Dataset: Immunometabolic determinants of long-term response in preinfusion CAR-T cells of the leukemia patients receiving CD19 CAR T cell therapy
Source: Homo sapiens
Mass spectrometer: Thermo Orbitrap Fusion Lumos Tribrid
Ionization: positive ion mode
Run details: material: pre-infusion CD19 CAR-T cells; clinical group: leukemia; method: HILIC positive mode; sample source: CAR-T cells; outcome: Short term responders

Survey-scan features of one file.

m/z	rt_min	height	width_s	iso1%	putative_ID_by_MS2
105.1101	5.53	4.8e6	9	3
104.1069	5.55	7.6e7	8	0
713.0665	5.56	5.2e6	10	11
711.0695	5.56	4.4e6	10	12
717.0605	5.56	2.3e6	10	8
709.0725	5.56	2.2e6	10	11
177.0435	5.56	1.7e6	11	-
179.0406	5.56	1.5e6	13	-
285.0470	5.56	1.5e6	11	-
338.0503	5.56	1.5e6	12	-
340.0473	5.56	1.3e6	11	-
208.1161	5.58	1.9e7	7	11
152.0567	5.62	1.3e6	6	5	C5H6N5O+
118.0862	5.69	4.8e6	14	6
233.0544	5.75	2.8e6	3	7
100.0869	5.91	2.8e6	4	4	C4H10N3+
103.0866	5.95	1.7e6	4	5	C4H11N2O+
118.0651	6.01	1.6e6	3	-
168.0927	6.03	1.2e7	8	3
166.0866	6.03	2.1e6	8	-	C9H12NO2+
150.0631	6.03	1.3e6	8	10
118.0651	6.05	1.6e6	5	-
113.1072	6.05	1.3e6	2	-
132.0524	6.05	1.3e6	6	-
167.0897	6.06	1.4e8	8	-
121.0841	6.06	7.1e7	8	7
119.0685	6.06	2.2e6	8	9
120.0808	6.06	1.2e6	8	-
104.0575	6.07	7.7e6	8	7
211.0535	6.07	5.1e6	11	9
199.0012	6.10	1.2e6	18	6
167.1628	6.13	1.5e7	12	8
118.0862	6.13	9.8e6	19	5
132.1018	6.13	1.5e6	2	-	C6H14NO2+
167.0486	6.16	1.5e6	5	5
113.1073	6.17	1.6e6	26	-	C6H13N2+
136.0617	6.19	3.4e6	27	-	Adenine, C5H5N5 [M+H]+
218.1387	6.21	1.2e6	10	12
189.0049	6.28	2.3e6	4	5
333.0385	6.28	2.0e6	3	10
355.0204	6.28	1.8e6	3	7
311.0567	6.28	1.5e6	3	8
167.0229	6.30	6.9e6	5	5
341.0829	6.30	1.5e6	6	4
121.0841	6.30	1.4e6	6	-
359.1245	6.31	1.8e6	9	14
132.1019	6.32	1.5e6	11	8
197.0492	6.33	8.9e6	5	-
349.1272	6.33	1.7e6	3	-
140.0682	6.33	1.6e6	7	-
371.1092	6.33	1.6e6	4	-
265.1118	6.35	4.6e6	4	13	C12H17N4OS+
122.0713	6.35	1.2e6	4	8	C6H8N3+
205.0682	6.35	1.1e6	6	-
188.0918	6.36	6.8e6	11	8	C8H14NO4+
219.0312	6.37	2.4e6	7	-
363.0648	6.37	1.4e6	6	5
104.9923	6.39	2.8e6	7	2
268.9985	6.39	1.1e6	6	8
186.9955	6.40	1.8e6	6	7
112.8956	6.49	1.9e6	2	-
300.9465	6.49	1.4e6	3	-
156.0421	6.50	4.5e6	7	-
218.9433	6.51	6.8e6	8	5
375.0984	6.51	1.1e6	4	22
316.9204	6.53	1.1e7	6	8
414.8974	6.53	4.7e6	6	9
512.8742	6.53	2.6e6	5	12
610.8511	6.53	1.9e6	5	17
332.8944	6.54	1.1e8	4	7
430.8713	6.54	2.1e7	4	9
626.8252	6.54	1.2e7	4	15
112.8956	6.54	3.5e6	6	-
308.8500	6.54	2.5e6	5	7
136.0618	6.54	2.3e6	3	-
238.9134	6.54	1.8e6	5	6
532.8450	6.54	1.6e6	4	13
234.9174	6.55	1.1e8	5	4
136.9401	6.55	9.0e7	5	2
528.8483	6.55	2.0e7	4	11
336.8904	6.55	3.4e6	4	7
724.8018	6.55	2.8e6	4	19
630.8222	6.55	1.5e6	4	16
434.8677	6.55	1.1e6	4	-
176.8754	6.57	1.5e6	7	-
118.0862	6.62	2.5e6	16	-
74.0964	6.66	1.7e6	20	-
199.0012	6.67	1.2e6	14	-
113.1073	6.71	1.8e6	21	-	C6H13N2+
204.1229	6.73	2.6e6	7	10	Acetylcarnitine, C9H17NO4 [M+H]+
136.0617	6.74	3.2e6	23	-	Adenine, C5H5N5 [M+H]+
80.1309	6.77	7.6e6	4	5
80.1309	6.81	2.6e7	3	5
126.1365	6.82	5.3e7	4	6
80.1310	6.83	2.4e7	2	5
188.0918	6.84	3.8e6	13	8	C8H14NO4+
116.0706	6.86	1.4e7	4	0	C5H10NO2+
131.1178	6.87	1.8e6	13	7
126.0220	6.88	3.8e6	3	-
170.1003	6.89	9.8e6	3	5
160.0345	6.89	6.2e6	3	14
169.9858	6.89	5.0e6	3	-
252.1035	6.89	1.6e6	2	10
334.1066	6.90	6.0e6	2	9
324.0408	6.90	4.1e6	2	-
333.9922	6.90	2.6e6	6	-
251.9889	6.90	1.9e6	3	-
284.9724	6.90	1.9e6	3	-
498.1126	6.90	1.8e6	3	-
416.1099	6.90	1.8e6	2	-
140.0681	6.90	1.2e6	3	-
406.0439	6.90	1.2e6	2	-
242.0377	6.90	1.1e6	2	-
415.9951	6.91	1.6e6	3	-
580.0011	6.91	1.3e6	3	-
497.9982	6.91	1.3e6	2	-
178.2821	6.92	1.9e6	2	-
572.9660	6.93	1.4e6	8	-
666.9869	6.93	1.1e6	2	-
638.0123	6.94	5.3e6	7	-
408.9604	6.94	3.0e6	8	-
500.9922	6.94	2.7e6	8	-
326.9572	6.94	2.2e6	6	-
410.9574	6.94	1.3e6	7	-
492.9608	6.94	1.1e6	8	-
244.9541	6.95	6.5e6	8	-
681.0185	6.95	5.0e6	7	-
178.2856	6.95	5.0e6	3	-
104.9955	6.95	1.6e6	9	-
269.0305	6.95	1.5e6	9	-
490.9634	6.96	2.3e6	8	-
246.9512	6.96	2.0e6	8	-
721.0169	6.96	1.3e6	5	-
336.9861	6.97	2.2e6	7	-
596.9543	6.97	1.3e6	6	-
268.9986	6.98	1.5e9	8	7
433.0047	6.98	5.0e8	8	-
351.0016	6.98	4.5e8	8	9
679.0136	6.98	1.1e8	8	18
516.0110	6.98	4.9e7	8	24
598.0143	6.98	3.1e7	8	24
762.0198	6.98	1.4e7	8	26
435.0094	6.98	1.2e7	8	11
254.9829	6.98	7.2e6	8	-
418.9892	6.98	2.9e6	8	-
515.0529	6.98	2.6e6	8	-
161.0185	6.98	1.6e6	7	-
84.5570	6.98	1.5e6	7	-
664.9985	6.98	1.5e6	6	-
515.0441	6.98	1.5e6	7	-
75.4470	6.98	1.4e6	8	-
202.0887	6.98	1.2e6	8	-
186.9954	6.99	4.8e8	9	5
104.9923	6.99	2.3e8	9	2
720.0149	6.99	7.3e6	7	-
761.5180	6.99	3.0e6	7	-
75.4456	6.99	2.4e6	8	-
556.9958	6.99	1.1e6	11	-
515.0077	7.00	3.6e8	8	-
597.0109	7.00	2.0e8	8	-
761.0164	7.00	6.8e7	7	-
434.0080	7.00	5.3e7	8	-
269.0122	7.00	4.3e6	7	-
432.9699	7.00	3.2e6	9	-
720.5169	7.00	3.0e6	6	-
638.5141	7.00	1.9e6	7	-
582.9951	7.00	1.6e6	8	-
432.9601	7.00	1.3e6	4	-
108.2503	7.00	1.1e6	8	-
679.5151	7.01	2.6e6	7	-
186.9875	7.01	2.4e6	3	-
518.0156	7.01	1.4e6	8	-
707.9884	7.01	1.1e6	5	-
202.2165	7.03	4.1e6	42	-	C12H28NO+
178.2823	7.03	4.0e6	2	-
666.9867	7.05	1.3e6	3	-
189.0048	7.14	2.5e6	3	-
167.0228	7.14	2.1e6	3	-
271.0079	7.14	1.7e6	2	-
140.0681	7.16	1.5e6	11	6
611.0819	7.16	1.3e6	9	18
74.0964	7.17	1.1e6	7	-
529.0790	7.19	1.9e6	9	-
365.0729	7.20	5.9e6	11	11
447.0761	7.20	3.9e6	9	13
283.0699	7.22	1.9e7	16	8
197.0492	7.22	2.0e6	4	-
219.0312	7.22	1.6e6	4	-
301.0343	7.22	1.1e6	3	-
113.1072	7.24	1.3e6	12	-	C6H13N2+
239.1061	7.36	8.7e7	5	8
261.0880	7.36	5.1e7	5	8
499.1867	7.36	6.1e6	4	21
521.1685	7.36	3.4e6	5	21
477.2047	7.36	2.9e6	4	18	C16H37N4O8S2+
543.1505	7.36	2.7e6	6	18
297.1592	7.36	2.5e6	4	11
118.0862	7.37	1.1e6	12	-
162.1124	7.60	3.9e6	9	7	C7H16NO3+
132.0767	7.67	2.6e6	8	5	Creatine, C4H9N3O2 [M+H]+
330.1396	7.88	1.1e6	28	12	C11H24NO10+
335.0950	7.89	8.2e6	26	12	C11H20NaO10+
90.0549	7.94	1.1e6	7	4
365.1054	7.96	4.3e7	7	14
130.1590	8.09	1.1e6	25	-
131.1178	8.12	1.0e6	10	-	C6H15N2O+
258.1101	8.19	6.0e6	7	9
280.0921	8.19	3.3e6	7	9	C8H20NO6P [M+Na]+
130.0499	8.20	2.1e6	6	5
147.0765	8.21	3.3e6	6	5	Glutamine, C5H10N2O3 [M+H]+
74.0964	8.27	1.9e6	46	-
133.0607	8.38	1.1e6	4	6
238.0452	8.39	1.8e6	7	5
216.0631	8.39	1.7e6	7	5
348.0704	8.53	4.7e7	6	10
370.0523	8.53	1.0e7	6	11	adenosine 5'-monophosphate, C10H14N5O7P [M+Na]+
136.0617	8.53	6.6e6	38	6	Adenine, C5H5N5 [M+H]+
392.0343	8.53	1.8e6	8	13
170.1651	8.57	2.0e6	5	10	C9H20N3+
189.0871	8.58	2.6e6	6	8	C7H13N2O4+
118.0862	8.61	2.6e6	49	5
252.0197	8.61	1.1e6	44	11
325.0433	8.63	3.9e6	5	11
347.0252	8.63	2.4e6	5	10
369.0070	8.63	1.8e6	6	9
199.0012	8.67	1.1e6	27	-
371.0363	8.70	4.4e6	3	10	Inosine-5'-monophosphate, C10H13N4O8P [M+Na]+
148.0605	8.70	2.8e7	2	6
137.0457	8.71	3.4e6	5	5
349.0544	8.72	6.5e6	5	10
130.0499	8.72	5.6e6	5	6
84.0444	8.72	3.2e6	5	4	C4H6NO+
102.0549	8.72	1.1e6	5	5
113.1073	8.74	1.8e6	112	-
308.0913	8.76	3.3e6	5	10
416.8606	8.79	4.3e6	5	5
280.9642	8.79	2.7e6	6	4
336.8943	8.79	2.1e6	6	4
438.8425	8.79	1.3e6	6	6
396.8609	8.79	1.1e6	7	10
324.0593	8.91	3.1e6	5	8
159.1128	8.91	1.7e6	45	-
115.0865	8.91	1.1e6	106	-	C5H11N2O+
364.0654	8.96	7.9e6	4	11
386.0472	8.96	1.6e6	4	11
152.0567	8.96	1.1e6	4	5
183.0530	9.00	1.4e6	11	5
381.1004	9.03	4.4e7	3	14
359.1185	9.03	1.1e7	4	14	Lactobionic acid, C12H22O12 [M+H]+
376.1452	9.03	1.1e7	4	13	Lactobionic acid, C12H22O12 [M+NH4]+
179.0551	9.03	5.5e6	4	6
560.0787	9.03	2.8e6	5	17	C15H24N5O14P2+
133.0495	9.03	2.8e6	4	5
197.0656	9.03	2.2e6	4	7
500.1375	9.03	2.1e6	5	-
115.0389	9.03	1.8e6	4	-
125.0233	9.03	1.5e6	4	6	C6H5O3+
330.1396	9.03	1.3e6	3	9
97.0284	9.03	1.0e6	3	4
98.0712	9.04	8.6e6	2	4	C4H8N3+
124.0869	9.04	1.9e6	2	6
98.0712	9.09	4.8e6	2	-	C4H8N3+
175.1190	9.09	3.3e6	6	6	Arginine, C6H14N4O2 [M+H]+
118.0862	9.11	1.4e6	11	-
142.0264	9.13	1.3e6	10	-
98.0712	9.24	3.2e6	2	4	C4H8N3+
184.0734	9.40	2.6e7	2	5	C5H15NO4P+
118.0863	9.40	2.9e6	3	-
262.0507	9.40	1.6e6	2	3
381.1004	9.40	1.4e6	2	12
124.0869	9.46	1.6e6	2	-
98.0712	9.46	1.2e6	2	-	C4H8N3+
118.0863	9.47	2.6e6	3	5
184.0734	9.48	1.8e7	3	-	C5H15NO4P+
113.1073	9.48	2.0e6	3	-
381.1004	9.48	1.3e6	3	14
131.1179	9.49	2.6e6	4	-
115.0865	9.49	1.1e6	8	-
98.0713	9.51	4.9e6	2	-	C4H8N3+
118.0862	9.59	2.0e6	11	-
184.0456	9.73	2.0e6	21	10
166.0517	9.73	1.3e6	19	-
165.0509	9.74	1.3e7	21	3
142.0349	9.74	3.9e6	21	-
124.0243	9.74	2.4e6	21	4
203.0066	9.74	1.2e6	22	14
222.0014	9.75	2.3e6	22	11
159.1128	9.87	1.8e6	35	-
199.0012	9.99	3.8e6	101	-
200.9967	9.99	1.5e6	100	-
122.0964	10.20	1.0e6	42	-	C8H12N+
159.1128	10.48	2.1e6	30	-
98.0712	10.58	1.3e6	3	-	C4H8N3+
122.0965	10.63	1.1e6	30	-	C8H12N+
159.1128	10.76	2.4e6	15	-
122.0965	10.96	1.4e6	19	-	C8H12N+
98.0712	11.03	1.9e6	2	-	C4H8N3+
115.0865	11.05	1.7e6	94	-
98.0712	11.22	3.5e6	4	4	C4H8N3+
124.0869	11.22	1.1e6	3	7
122.0965	11.26	1.5e6	19	-	C8H12N+
173.1284	11.27	1.9e6	62	-	C8H17N2O2+
158.0125	11.31	1.2e6	54	-
140.0018	11.32	3.7e6	54	-
124.0523	11.33	2.4e6	92	6
123.0553	11.33	2.1e6	92	6	Nicotinamide, C6H6N2O [M+H]+
113.1073	11.37	3.6e6	60	-
145.1336	11.37	1.1e6	53	9	C7H17N2O+
136.0617	11.38	9.0e6	168	-	Adenine, C5H5N5 [M+H]+
131.1179	11.38	5.5e6	73	7
159.1128	11.38	3.9e6	57	-	C7H15N2O2+
181.0285	11.39	2.3e6	53	-
98.0712	11.42	4.8e6	11	4	C4H8N3+
124.0869	11.42	1.1e6	8	7
122.0965	11.44	1.6e6	11	-	C8H12N+
90.0913	11.48	1.2e6	25	-
115.0865	11.51	1.9e6	38	-
122.0964	11.59	1.5e6	12	-	C8H12N+
155.9743	11.59	1.3e6	50	-
186.2217	11.67	5.8e6	11	12	Tributylamine, C12H27N [M+H]+
202.2165	11.69	4.0e6	11	9	C12H28NO+
130.1590	11.69	1.7e6	15	10	C8H20N+
118.0862	11.69	1.5e6	52	-
124.0523	11.70	1.9e6	70	-
123.0553	11.70	1.6e6	5	-	Nicotinamide, C6H6N2O [M+H]+
98.0712	11.79	2.1e7	4	5	C4H8N3+
124.0869	11.79	1.1e7	3	-	C6H10N3+
87.0917	11.79	1.6e6	11	5	C4H11N2+
140.0818	11.79	1.2e6	5	7	C6H10N3O+
85.0760	11.80	1.1e6	7	5	C4H9N2+
123.0553	11.83	1.5e6	64	-	Nicotinamide, C6H6N2O [M+H]+
122.0964	11.85	1.5e6	19	-	C8H12N+
124.0869	11.91	1.6e6	2	-
124.0869	12.01	1.4e6	4	-
122.0964	12.07	1.3e6	10	-	C8H12N+
124.0869	12.15	2.2e6	7	-
124.0869	12.26	3.0e6	3	-	C6H10N3+
122.0964	12.37	1.3e6	5	-	C8H12N+
85.0760	12.39	2.4e6	5	-
124.0869	12.40	5.5e6	3	7
98.0712	12.40	4.0e6	5	4	C4H8N3+
124.0869	12.48	2.1e6	2	-
124.0869	12.51	4.2e6	2	-
98.0712	12.51	2.8e6	2	-	C4H8N3+
85.0760	12.51	2.7e6	2	-	C4H9N2+
122.0964	12.54	1.3e6	5	-	C8H12N+
85.0760	12.56	1.2e6	2	-
122.0964	12.70	1.4e6	10	-	C8H12N+
122.0964	12.75	1.5e6	2	-	C8H12N+
122.0964	12.80	1.5e6	6	-	C8H12N+
98.0712	12.81	5.5e6	15	4	C4H8N3+
124.0869	12.86	1.1e7	8	-	C6H10N3+
140.0818	12.86	1.1e6	15	6	C6H10N3O+
122.0964	12.89	1.5e6	3	-	C8H12N+
83.0603	12.91	1.5e6	11	-
113.0709	12.91	1.2e6	9	-
124.0523	12.92	1.1e6	4	-
122.0964	12.93	1.7e6	5	-	C8H12N+
131.1178	12.94	1.1e6	9	-
124.0869	12.97	1.0e7	5	-
122.0964	13.02	1.8e6	3	-	C8H12N+
124.0869	13.09	9.8e6	4	-	C6H10N3+
83.0603	13.09	1.5e6	15	-
113.0708	13.09	1.2e6	4	7
99.0552	13.09	1.1e6	29	5	C4H7N2O+
81.0446	13.09	1.0e6	7	-	C4H5N2+
122.0964	13.10	1.9e6	4	-	C8H12N+
124.0869	13.16	7.2e6	3	-
124.0869	13.19	7.4e6	2	-
122.0964	13.19	1.9e6	5	-	C8H12N+
113.0709	13.19	1.2e6	10	-	C5H9N2O+
131.1178	13.21	1.2e6	12	-
85.0760	13.25	5.0e6	3	-	C4H9N2+
124.0869	13.31	9.8e6	8	-
81.0447	13.31	1.2e6	6	-	C4H5N2+
113.0709	13.31	1.1e6	3	-	C5H9N2O+
122.0964	13.35	2.6e6	6	-	C8H12N+
98.0712	13.38	3.7e6	3	-	C4H8N3+
122.0965	13.39	2.6e6	2	-	C8H12N+
124.0869	13.41	9.7e6	4	7
83.0603	13.41	1.7e6	13	-	C4H7N2+
81.0447	13.41	1.1e6	6	6	C4H5N2+
130.1590	13.42	1.1e6	37	-
131.1178	13.43	1.2e6	10	-
124.0869	13.46	1.1e7	4	-
85.0760	13.47	5.8e6	6	-	C4H9N2+
98.0712	13.47	4.7e6	3	-	C4H8N3+
83.0603	13.47	1.8e6	7	-
130.1590	13.50	1.1e6	6	-
122.0964	13.52	2.8e6	11	-	C8H12N+
81.0446	13.59	1.5e6	6	-	C4H5N2+
122.0964	13.60	2.8e6	3	-	C8H12N+
125.1073	13.60	1.1e6	28	-	C7H13N2+
85.0760	13.62	5.6e6	5	-	C4H9N2+
83.0603	13.62	2.5e6	11	-
101.0709	13.62	1.5e6	6	-	C4H9N2O+
124.0869	13.63	1.4e7	4	6
98.0712	13.63	5.1e6	6	-	C4H8N3+
113.0709	13.63	2.0e6	6	-	C5H9N2O+
81.0446	13.63	1.5e6	2	-	C4H5N2+
